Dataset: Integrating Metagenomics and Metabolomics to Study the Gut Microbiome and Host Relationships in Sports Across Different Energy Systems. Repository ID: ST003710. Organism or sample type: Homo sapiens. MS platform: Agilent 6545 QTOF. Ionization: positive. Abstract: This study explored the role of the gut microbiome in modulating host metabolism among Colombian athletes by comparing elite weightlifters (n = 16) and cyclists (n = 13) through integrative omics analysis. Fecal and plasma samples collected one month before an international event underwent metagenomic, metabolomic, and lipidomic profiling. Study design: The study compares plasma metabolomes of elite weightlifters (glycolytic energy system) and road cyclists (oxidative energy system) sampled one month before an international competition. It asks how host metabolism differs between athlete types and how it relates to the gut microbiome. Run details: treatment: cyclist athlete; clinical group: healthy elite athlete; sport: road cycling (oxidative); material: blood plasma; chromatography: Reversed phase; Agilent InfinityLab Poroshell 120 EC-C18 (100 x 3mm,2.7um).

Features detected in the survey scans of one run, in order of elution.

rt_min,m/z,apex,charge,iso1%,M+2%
16.12,849.554,4.0e3,-,-,-
16.12,752.522,3.5e3,-,-,-
16.12,819.571,3.5e3,-,-,-
16.12,823.638,3.5e3,-,-,-
16.12,816.629,3.3e3,-,-,-
16.12,860.613,3.1e3,-,-,-
16.12,753.584,2.7e3,-,-,-
16.12,823.602,2.6e3,-,-,-
16.12,754.592,2.4e3,-,-,-
16.12,865.527,2.4e3,-,-,-
16.12,754.570,2.4e3,-,-,-
16.12,755.580,2.1e3,-,-,-
16.12,844.627,2.0e3,-,-,-
16.12,751.550,2.0e3,-,-,-
16.12,533.458,1.9e3,-,-,-
16.12,840.637,1.9e3,-,-,-
16.12,149.059,1.8e3,-,-,-
16.12,850.607,1.7e3,-,-,-
16.12,838.683,1.7e3,-,-,-
16.12,122.055,1.6e3,-,-,-
16.12,837.679,1.5e3,-,-,-
16.12,862.627,1.4e3,-,-,-
16.12,575.503,1.3e3,-,-,-
16.14,798.632,6.0e3,-,-,-
16.14,835.662,4.2e3,-,-,-
16.14,805.617,3.0e3,-,-,-
16.14,740.556,2.9e3,-,-,-
16.14,826.559,2.7e3,-,-,-
16.14,734.619,2.5e3,-,-,-
16.14,778.574,2.4e3,1,64,-
16.14,149.036,2.2e3,-,-,-
16.14,819.635,2.1e3,-,-,-
16.14,697.527,2.0e3,-,-,-
16.14,872.553,2.0e3,-,-,-
16.14,823.470,1.9e3,-,-,-
16.14,831.627,1.8e3,-,-,-
16.14,749.544,1.7e3,-,-,-
16.14,304.329,1.5e3,-,-,-
16.14,610.184,1.5e3,-,-,-
16.14,680.485,1.3e3,-,-,-
16.14,721.481,1.3e3,-,-,-
16.16,721.558,2.4e3,-,-,-
16.16,519.405,2.1e3,-,-,-
16.16,850.667,1.9e3,-,-,-
16.16,107.086,1.8e3,-,-,-
16.16,536.166,1.7e3,-,-,-
16.16,851.567,1.7e3,-,-,-
16.16,825.652,1.7e3,-,-,-
16.16,349.295,1.3e3,-,-,-
16.16,768.505,1.2e3,-,-,-
16.17,405.374,1.8e3,-,-,-
16.17,874.558,1.6e3,-,-,-
16.17,849.637,1.4e3,-,-,-
16.17,758.290,1.4e3,-,-,-
16.19,612.469,4.4e3,1,57,-
16.19,753.563,3.6e3,-,-,-
16.19,719.537,2.4e3,-,-,-
16.19,739.564,2.0e3,-,-,-
16.19,600.469,1.4e3,-,-,-
16.21,816.701,1.5e3,-,-,-
16.21,540.448,1.3e3,-,-,-
16.22,645.466,5.3e3,2,69,-
16.22,706.539,1.8e3,-,-,-
16.22,763.650,1.8e3,-,-,-
16.22,732.662,1.5e3,-,-,-
16.24,563.430,6.3e3,-,-,-
16.24,568.444,5.6e3,-,-,-
16.24,89.060,3.0e3,-,-,-
16.24,85.101,2.4e3,-,-,-
16.24,95.085,1.6e3,-,-,-
16.24,735.619,1.4e3,-,-,-
16.25,564.441,2.9e3,-,-,-
16.25,304.319,2.3e3,-,-,-
16.25,753.524,2.3e3,-,-,-
16.25,626.571,1.5e3,-,-,-
16.25,749.585,1.2e3,-,-,-
16.25,408.369,1.2e3,-,-,-
16.27,159.065,7.2e3,-,-,-
16.27,441.321,3.9e3,-,-,-
16.27,97.101,2.2e3,-,-,-
16.27,667.643,2.1e3,-,-,-
16.27,829.617,1.9e3,-,-,-
16.27,720.601,1.8e3,-,-,-
16.27,127.148,1.7e3,-,-,-
16.27,777.583,1.6e3,-,-,-
16.27,801.620,1.5e3,-,-,-
16.27,863.502,1.2e3,-,-,-
16.29,523.324,3.8e3,-,-,-
16.29,184.087,3.6e3,-,-,-
16.29,495.406,2.9e3,-,-,-
16.29,520.422,2.9e3,-,-,-
16.29,391.343,2.4e3,-,-,-
16.29,716.520,2.0e3,-,-,-
16.29,520.436,1.9e3,-,-,-
16.29,578.488,1.9e3,-,-,-
16.29,844.619,1.7e3,-,-,-
16.29,775.635,1.5e3,-,-,-
16.29,815.575,1.4e3,-,-,-
16.29,779.584,1.4e3,-,-,-
16.29,496.418,1.3e3,-,-,-
